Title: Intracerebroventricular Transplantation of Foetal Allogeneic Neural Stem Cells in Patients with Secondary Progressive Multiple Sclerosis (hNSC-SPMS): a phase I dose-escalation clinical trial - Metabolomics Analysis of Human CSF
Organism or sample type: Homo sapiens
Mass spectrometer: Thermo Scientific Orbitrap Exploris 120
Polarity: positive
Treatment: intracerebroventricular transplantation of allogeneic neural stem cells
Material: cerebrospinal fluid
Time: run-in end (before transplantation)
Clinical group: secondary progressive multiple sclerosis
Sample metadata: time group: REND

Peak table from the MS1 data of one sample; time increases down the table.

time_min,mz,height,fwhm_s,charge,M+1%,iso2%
3.67,766.1644,2.9e5,2,1,56,-
3.67,871.1587,1.8e5,2,-,-,-
3.67,298.0820,1.5e5,3,-,-,-
3.67,167.0554,1.2e5,5,-,-,-
3.67,158.0964,1.1e5,25,-,-,-
3.67,149.0449,1.0e5,4,-,-,-
3.67,301.0586,9.3e4,2,-,-,-
3.68,223.0637,6.5e5,4,-,-,-
3.68,503.1080,5.4e5,3,1,36,-
3.68,725.1631,4.1e5,3,-,-,-
3.68,918.1642,2.6e5,5,-,-,-
3.68,535.1706,2.4e5,4,-,-,-
3.68,190.0713,9.4e4,3,-,-,-
3.68,873.1550,9.2e4,4,-,-,-
3.68,753.1383,7.4e4,3,-,-,-
3.68,804.2454,4.1e5,2,1,40,-
3.68,389.1119,4.0e5,4,1,29,28
3.68,308.0257,2.4e5,4,-,-,-
3.68,359.0285,2.0e5,3,-,-,-
3.68,299.0794,1.4e5,3,-,-,-
3.68,67.0416,1.1e5,4,-,-,-
3.68,791.2475,9.9e4,4,-,-,-
3.68,594.1587,5.3e4,2,-,-,-
3.69,788.1804,4.6e5,4,1,29,-
3.69,429.0889,3.6e5,4,-,-,-
3.69,920.1588,1.1e5,5,-,-,-
3.69,415.0367,8.1e4,5,-,-,-
3.69,917.1624,3.4e5,5,-,-,-
3.69,766.1645,2.0e5,2,-,-,-
3.69,281.0514,1.6e5,4,-,-,-
3.69,224.0633,1.1e5,4,-,-,-
3.69,225.0605,1.1e5,3,-,-,-
3.69,751.1434,1.0e5,3,-,-,-
3.70,768.1609,1.5e5,4,-,-,-
3.70,808.2614,1.3e5,3,-,-,-
3.70,505.1049,1.2e5,3,-,-,-
3.70,125.0711,1.0e5,2,-,-,-
3.70,808.1687,1.2e5,5,-,-,-
3.70,919.1585,2.2e5,5,-,-,-
3.71,551.1656,8.8e4,2,-,-,-
3.71,641.1345,7.1e4,1,-,-,-
3.71,790.2465,1.2e5,5,-,-,-
3.71,913.1979,9.9e4,2,-,-,-
3.71,589.1211,9.5e4,2,-,-,-
3.71,925.2714,9.1e4,2,-,-,-
3.71,237.0805,7.2e4,2,-,-,-
3.72,430.0890,5.4e4,2,-,-,-
3.72,924.2709,8.6e4,3,-,-,-
3.72,579.1058,8.3e4,2,-,-,-
3.72,799.1186,6.4e4,2,-,-,-
3.73,777.1366,3.6e5,1,1,64,38
3.73,746.1541,1.6e5,2,1,63,-
3.73,170.0964,1.5e5,24,-,-,-
3.73,912.1984,8.3e4,2,-,-,-
3.73,114.0736,8.0e4,6,-,-,-
3.73,597.1169,7.5e4,1,1,40,-
3.73,745.1947,6.8e4,1,-,-,-
3.73,914.1967,6.3e4,2,-,-,-
3.73,731.1301,6.2e4,2,-,-,-
3.73,926.2488,4.5e4,2,-,-,-
3.73,745.1541,1.7e5,2,-,-,-
3.73,732.2245,1.2e5,2,1,59,39
3.73,727.1440,6.4e4,1,1,56,-
3.73,807.1286,5.5e4,1,-,-,-
3.73,801.1173,5.2e4,1,-,-,-
3.74,80.0495,7.6e5,24,-,-,-
3.74,103.9555,3.2e5,4,-,-,-
3.74,808.2237,8.4e4,2,1,62,-
3.74,931.2019,1.1e5,4,1,92,85
3.74,846.1131,4.4e4,2,-,-,-
3.75,693.1534,4.7e4,2,-,-,-
3.75,83.0605,3.0e5,1,-,-,-
3.75,87.0918,2.2e5,1,-,-,-
3.75,101.0711,1.7e5,3,-,-,-
3.75,857.2079,7.0e4,3,-,-,-
3.76,590.2672,1.9e5,3,1,40,26
3.76,243.9416,1.1e5,1,-,-,-
3.76,217.1046,9.7e4,6,-,-,-
3.76,783.0696,9.4e4,2,-,-,-
3.76,110.5217,9.3e4,2,-,-,-
3.76,809.0844,8.7e4,2,-,-,-
3.76,127.0867,7.0e4,4,-,-,-
3.76,447.9040,6.9e4,2,-,-,-
3.76,100.1123,6.8e4,6,-,-,-
3.76,772.0794,4.7e4,2,-,-,-
3.77,270.9777,1.6e5,5,-,-,-
3.77,141.1023,1.4e5,4,-,-,-
3.77,610.1847,1.2e5,6,-,-,-
3.77,855.2070,9.4e4,4,-,-,-
3.77,105.0425,9.2e4,3,-,-,-
3.77,406.9526,7.6e4,2,-,-,-
3.77,611.1979,7.5e4,2,-,-,-
3.77,186.9810,5.3e4,3,-,-,-
3.77,305.1571,4.7e4,4,-,-,-
3.77,69.0446,3.4e5,4,-,-,-
3.77,135.0030,2.5e5,3,-,-,-
3.77,795.2037,1.4e5,3,1,74,-
3.77,918.5426,1.2e5,3,-,-,-
3.77,367.2455,1.0e5,3,-,-,-
3.77,541.1215,9.1e4,3,-,-,-
3.77,856.2079,8.4e4,4,-,-,-
3.77,857.7046,8.2e4,1,2,84,-
3.77,878.6914,6.9e4,2,-,-,-
3.77,946.6800,6.3e4,1,-,-,-
3.77,891.6988,6.2e4,2,-,-,-
3.77,307.1880,5.9e4,3,-,-,-
3.77,229.1367,5.8e4,2,-,-,-
3.78,216.9227,5.9e5,2,-,-,-
3.78,707.1696,5.3e5,4,1,53,42
3.78,420.8851,3.9e5,2,-,-,-
3.78,488.8726,3.4e5,2,-,-,-
3.78,556.8602,2.9e5,1,-,-,-
3.78,352.8976,2.6e5,2,-,-,-
3.78,411.0938,1.9e5,2,-,-,-
3.78,218.9197,1.9e5,2,-,-,-
3.78,624.8481,1.9e5,2,-,-,-
3.78,880.8265,1.7e5,2,-,-,-
3.78,795.5753,1.6e5,2,2,95,-
3.78,422.8822,1.4e5,1,-,-,-
3.78,948.8149,1.3e5,1,-,-,-
3.78,354.8947,1.0e5,2,-,-,-
3.78,353.2663,9.5e4,2,-,-,-
3.78,944.5585,9.4e4,2,-,-,-
3.78,261.1309,9.2e4,11,-,-,-
3.78,293.2087,8.7e4,2,-,-,-
3.78,284.9102,8.4e4,1,-,-,-
3.78,812.8394,8.1e4,2,-,-,-
3.78,626.8451,7.9e4,1,-,-,-
3.78,319.2243,7.7e4,3,-,-,-
3.78,321.2401,7.4e4,2,-,-,-
3.78,474.9403,7.3e4,3,-,-,-
3.78,493.2023,6.8e4,1,-,-,-
3.78,912.6849,6.6e4,1,-,-,-
3.78,841.1550,6.2e4,4,-,-,-
3.78,598.8484,5.6e4,2,-,-,-
3.78,615.1400,5.4e4,2,-,-,-
3.78,789.7165,5.3e4,1,-,-,-
3.78,406.3379,5.3e4,2,-,-,-
3.78,174.0292,5.0e4,2,-,-,-
3.78,776.7107,4.9e4,1,-,-,-
3.78,823.7118,4.6e4,2,2,93,-
3.78,906.8263,7.2e5,1,1,16,-
3.78,472.9022,5.6e5,2,1,9,-
3.78,693.1174,4.9e5,2,1,55,39
3.78,850.5550,3.9e5,3,1,52,-
3.78,876.5708,3.5e5,2,1,38,-
3.78,744.8525,3.0e5,2,1,13,-
3.78,676.8649,2.3e5,2,-,-,-
3.78,872.8322,2.2e5,1,-,-,-
3.78,804.8452,2.2e5,1,-,-,-
3.78,692.8352,1.8e5,2,-,-,-
3.78,736.8578,1.8e5,1,-,-,-
3.78,974.8143,1.7e5,1,-,-,-
3.78,760.8225,1.7e5,1,-,-,-
3.78,825.8393,1.2e5,1,-,-,-
3.78,490.8689,1.2e5,1,-,-,-
3.78,645.1872,1.2e5,2,-,-,-
3.78,383.2041,1.1e5,4,-,-,-
3.78,558.8569,9.9e4,1,-,-,-
3.78,80.9479,9.3e4,1,-,-,-
3.78,961.8147,8.3e4,1,-,-,-
3.78,828.8105,7.6e4,2,-,-,-
3.78,757.8517,7.4e4,1,-,-,-
3.78,365.1935,7.2e4,2,-,-,-
3.78,694.8314,6.7e4,1,-,-,-
3.78,907.3275,6.5e4,1,2,177,-
3.78,778.8457,5.6e4,1,-,-,-
3.78,762.8203,5.6e4,2,-,-,-
3.78,384.3251,5.0e4,2,-,-,-
3.78,338.3419,5.0e4,2,-,-,-
3.78,846.8328,4.6e4,1,-,-,-
3.79,521.1184,6.4e5,3,1,35,23
3.79,810.6011,3.8e5,5,1,44,-
3.79,88.1122,2.5e5,2,-,-,-
3.79,834.5994,2.3e5,2,-,-,-
3.79,832.5832,2.0e5,2,1,46,-
3.79,84.0809,1.5e5,1,-,-,-
3.79,833.6515,1.4e5,1,-,-,-
3.79,766.5726,1.2e5,1,-,-,-
3.79,149.0448,1.1e5,1,-,-,-
3.79,785.6537,9.9e4,1,-,-,-
3.79,818.6040,9.1e4,2,-,-,-
3.79,835.6672,9.0e4,2,-,-,-
3.79,791.8458,9.0e4,2,-,-,-
3.79,503.1077,7.3e4,2,-,-,-
3.79,756.5516,7.2e4,2,-,-,-
3.79,537.1668,7.2e4,1,-,-,-
3.79,792.5873,6.2e4,1,-,-,-
3.79,753.5888,5.8e4,2,-,-,-
3.79,770.6063,5.6e4,1,-,-,-
3.79,649.1247,7.7e5,1,1,46,33
3.79,105.9537,6.7e5,1,-,-,-
3.79,559.0745,5.2e5,2,1,39,29
3.79,216.0192,2.6e5,1,-,-,-
3.79,575.1059,2.0e5,1,-,-,-
3.79,213.1418,1.9e5,2,-,-,-
3.79,813.6207,1.3e5,2,-,-,-
3.79,813.6847,1.1e5,2,-,-,-
3.79,355.8762,7.2e5,2,-,-,-
3.79,314.8498,6.8e5,1,-,-,-
3.79,209.9461,6.8e5,1,-,-,-
3.79,230.1400,5.0e5,1,-,-,-
3.79,145.9794,4.4e5,1,-,-,-
3.79,156.9897,3.7e5,1,-,-,-
3.79,132.0337,3.6e5,1,-,-,-
3.79,119.0283,3.2e5,8,-,-,-
3.79,130.1592,2.6e5,1,-,-,-
3.80,481.7220,7.3e5,2,-,-,-
3.80,95.0439,6.1e5,1,-,-,-
3.80,246.8623,5.8e5,1,-,-,-
3.80,304.9026,5.8e5,1,-,-,-
3.80,359.8188,5.5e5,1,-,-,-
3.80,291.8848,5.2e5,1,-,-,-
3.80,187.9998,4.6e5,1,-,-,-
3.80,413.2665,4.6e5,3,1,18,-
3.80,354.9321,4.3e5,2,-,-,-
3.80,83.5359,3.3e5,2,-,-,-
3.80,177.9813,3.1e5,3,-,-,-
3.80,313.9289,2.5e5,3,-,-,-
3.80,357.8769,2.4e5,1,-,-,-
3.80,307.8998,7.0e5,1,-,-,-
3.80,142.9591,6.9e5,3,-,-,-
3.80,142.9912,6.8e5,2,-,-,-
3.80,105.5201,6.8e5,8,-,-,-
3.80,629.1955,6.4e5,11,-,-,-
3.80,185.9969,6.3e5,2,-,-,-
3.80,145.9544,6.2e5,2,-,-,-
3.80,118.0294,6.1e5,1,-,-,-
3.80,131.0349,5.9e5,1,-,-,-
3.80,157.9738,5.8e5,3,-,-,-
3.80,332.9112,5.5e5,1,-,-,-
3.80,143.9809,5.3e5,1,-,-,-
3.80,302.9162,5.1e5,5,-,-,-
3.80,139.0410,5.1e5,6,-,-,-
3.80,120.0256,5.1e5,2,-,-,-
3.80,78.9990,5.0e5,1,-,-,-
3.80,169.9773,4.8e5,7,-,-,-
3.80,113.5185,4.8e5,3,-,-,-
3.80,183.9823,4.8e5,2,-,-,-
3.80,112.5167,4.5e5,2,-,-,-
3.80,630.1924,4.4e5,12,-,-,-
3.80,92.5036,4.4e5,2,-,-,-
3.80,493.2310,4.0e5,1,-,-,-
3.80,480.2232,3.9e5,1,-,-,-
3.80,123.0405,3.9e5,1,-,-,-
3.80,204.0202,3.7e5,2,-,-,-
3.80,331.9142,3.6e5,1,-,-,-
3.80,399.7582,3.6e5,2,2,65,-
3.80,201.9909,3.5e5,12,-,-,-
3.80,125.5356,3.4e5,6,-,-,-
3.80,228.0075,3.3e5,1,-,-,-
3.80,69.9937,3.2e5,3,-,-,-
3.80,161.9952,3.1e5,3,-,-,-
3.80,68.4951,3.0e5,2,-,-,-
3.80,688.1620,2.9e5,3,-,-,-
3.80,208.0152,2.8e5,1,-,-,-
3.80,121.0233,2.8e5,3,-,-,-
3.80,187.9813,2.8e5,2,-,-,-
3.80,303.9041,2.7e5,1,-,-,-
3.80,83.0376,2.7e5,5,-,-,-
3.80,425.7743,2.7e5,4,-,-,-
3.80,96.9609,2.7e5,6,-,-,-
3.80,77.0012,2.5e5,8,-,-,-
3.80,133.0312,2.5e5,2,-,-,-
3.80,114.5585,2.4e5,2,-,-,-
3.80,405.8242,2.4e5,2,-,-,-
3.80,264.8728,2.3e5,2,-,-,-
3.80,435.3073,2.2e5,1,-,-,-
3.80,432.7996,1.8e5,1,-,-,-
3.80,290.9128,1.6e5,3,-,-,-
3.81,132.0352,7.7e5,2,-,-,-
3.81,137.9875,7.7e5,6,-,-,-
3.81,130.0349,7.6e5,1,-,-,-
3.81,421.7659,7.3e5,2,-,-,-
3.81,420.2657,7.2e5,1,-,-,-
3.81,428.2688,6.9e5,2,2,42,-
3.81,117.9596,6.8e5,8,-,-,-
3.81,296.0379,6.6e5,7,2,45,-
3.81,200.9957,6.0e5,5,-,-,-
3.81,133.5301,5.3e5,2,-,-,-
3.81,203.0218,5.1e5,4,-,-,-
3.81,155.9873,4.6e5,5,-,-,-
3.81,555.1764,4.6e5,25,-,-,-
3.81,133.0330,4.5e5,2,-,-,-
3.81,339.9079,4.5e5,2,-,-,-
3.81,157.9885,4.1e5,2,-,-,-
3.81,335.9127,3.9e5,1,-,-,-
3.81,432.7913,3.9e5,2,-,-,-
3.81,175.4918,3.5e5,4,-,-,-
3.81,143.9969,3.4e5,1,-,-,-
3.81,101.0105,3.3e5,2,-,-,-
3.81,211.0106,3.1e5,2,-,-,-
3.81,427.2973,3.1e5,2,2,53,-
3.81,169.0059,3.1e5,2,-,-,-
3.81,326.9371,3.0e5,2,-,-,-
3.81,399.7696,3.0e5,3,-,-,-
3.81,131.0218,2.9e5,5,-,-,-
3.81,91.0277,2.8e5,2,-,-,-
3.81,391.2844,2.7e5,5,-,-,-
3.81,478.3296,2.7e5,3,-,-,-
3.81,261.4652,2.6e5,1,-,-,-
3.81,160.9696,2.2e5,4,-,-,-
3.81,313.8937,7.5e5,2,-,-,-
3.81,158.9861,7.1e5,8,-,-,-
3.81,169.9602,6.9e5,2,-,-,-
3.81,116.5167,6.0e5,2,-,-,-
3.81,108.5177,4.9e5,2,-,-,-
3.81,132.9551,4.9e5,3,-,-,-
3.81,122.5249,4.5e5,2,-,-,-
3.81,215.0082,4.5e5,2,-,-,-
3.81,412.7773,4.3e5,1,2,66,-
3.81,344.9038,4.2e5,1,-,-,-
3.81,413.7799,3.9e5,3,-,-,-
3.81,148.9688,3.7e5,2,-,-,-
3.81,497.7260,3.7e5,2,-,-,-
3.81,164.9813,3.6e5,2,-,-,-
3.81,120.5258,3.2e5,4,-,-,-
3.81,812.6172,3.2e5,4,-,-,-
3.81,484.7181,3.2e5,2,-,-,-
3.81,108.0151,3.1e5,6,-,-,-
3.81,317.8894,2.8e5,3,-,-,-
3.81,119.5143,2.7e5,2,-,-,-
3.81,811.6695,2.2e5,4,-,-,-
3.81,197.0008,1.6e5,5,-,-,-
3.82,213.0113,7.3e5,2,-,-,-
3.82,95.0030,6.8e5,2,-,-,-
3.82,420.2899,6.5e5,3,2,62,-
3.82,129.5357,5.4e5,3,-,-,-
3.82,346.9007,4.4e5,2,-,-,-
3.82,184.4854,3.8e5,4,-,-,-
3.82,217.0070,3.7e5,2,-,-,-
3.82,300.0552,3.6e5,2,-,-,-
3.82,113.5279,3.6e5,3,-,-,-
3.82,91.0013,3.3e5,1,-,-,-
3.82,406.2740,3.1e5,3,2,67,-
3.82,125.9642,3.0e5,2,-,-,-
3.82,114.5157,2.8e5,1,-,-,-
3.82,186.0004,2.6e5,3,-,-,-
3.82,70.0126,2.6e5,3,-,-,-
3.82,67.9959,2.1e5,8,-,-,-
3.82,133.9747,1.7e5,7,-,-,-
3.82,744.5909,1.6e5,3,-,-,-
3.82,123.9549,6.0e5,3,-,-,-
3.82,115.5174,5.8e5,2,-,-,-
3.82,333.0474,5.2e5,2,2,49,-
3.82,108.0231,4.9e5,3,-,-,-
3.82,419.7661,4.8e5,2,-,-,-
3.82,433.2652,4.7e5,3,-,-,-
3.82,123.5233,4.1e5,2,-,-,-
3.82,594.1584,3.9e5,18,-,-,-
3.82,134.9539,3.7e5,2,-,-,-
3.82,122.9640,3.2e5,5,-,-,-
3.82,95.0041,3.0e5,3,-,-,-
3.82,556.1729,3.0e5,28,-,-,-
3.82,254.6452,2.9e5,3,-,-,-
3.82,166.9907,2.8e5,3,-,-,-
3.82,96.5149,2.1e5,6,-,-,-
3.82,397.3327,1.9e5,3,-,-,-
3.82,100.9320,1.8e5,4,-,-,-
3.83,162.9844,6.2e5,2,-,-,-
3.83,408.7590,5.2e5,4,-,-,-
3.83,248.1476,4.7e5,7,-,-,-
3.83,406.7582,3.9e5,3,-,-,-
3.83,72.9906,3.5e5,2,-,-,-
3.83,125.9537,3.4e5,2,-,-,-
3.83,117.0154,2.8e5,1,-,-,-
3.83,129.9790,2.4e5,8,-,-,-
3.83,105.0088,2.3e5,2,-,-,-
3.83,702.2140,2.2e5,9,-,-,-
3.83,137.0375,2.0e5,7,-,-,-
3.83,432.2903,2.0e5,3,-,-,-
3.83,360.3191,1.9e5,5,-,-,-
3.83,104.0086,6.7e5,1,-,-,-
3.83,107.5175,2.7e5,10,-,-,-
3.83,357.3013,2.3e5,2,-,-,-
3.83,631.1931,1.9e5,5,-,-,-
3.83,90.0055,7.5e5,9,-,-,-
3.83,107.0200,5.6e5,9,-,-,-
3.83,168.9987,2.8e5,5,-,-,-
3.83,98.0157,2.7e5,4,-,-,-
3.83,111.5302,2.0e5,6,-,-,-
3.83,140.9513,1.9e5,5,-,-,-
3.84,297.0366,1.8e5,2,-,-,-
3.84,272.2301,1.1e5,4,-,-,-
3.85,259.0286,4.0e5,4,-,-,-
3.85,72.9371,1.8e5,6,-,-,-
3.85,98.5226,1.2e5,2,-,-,-
3.85,117.5302,4.7e5,7,-,-,-
3.85,150.9958,2.5e5,9,-,-,-
3.85,535.1706,1.7e5,2,-,-,-
3.85,247.4678,1.4e5,2,-,-,-
3.85,330.1630,1.4e5,4,-,-,-
3.85,303.9041,1.4e5,1,-,-,-
3.86,249.9390,2.6e5,8,-,-,-
3.86,101.0110,1.8e5,2,-,-,-
3.86,147.9705,1.7e5,5,-,-,-
3.86,327.2532,1.4e5,3,-,-,-
3.86,405.8245,1.3e5,2,-,-,-
3.86,272.9140,1.1e5,2,-,-,-
3.86,131.0350,4.5e5,3,-,-,-
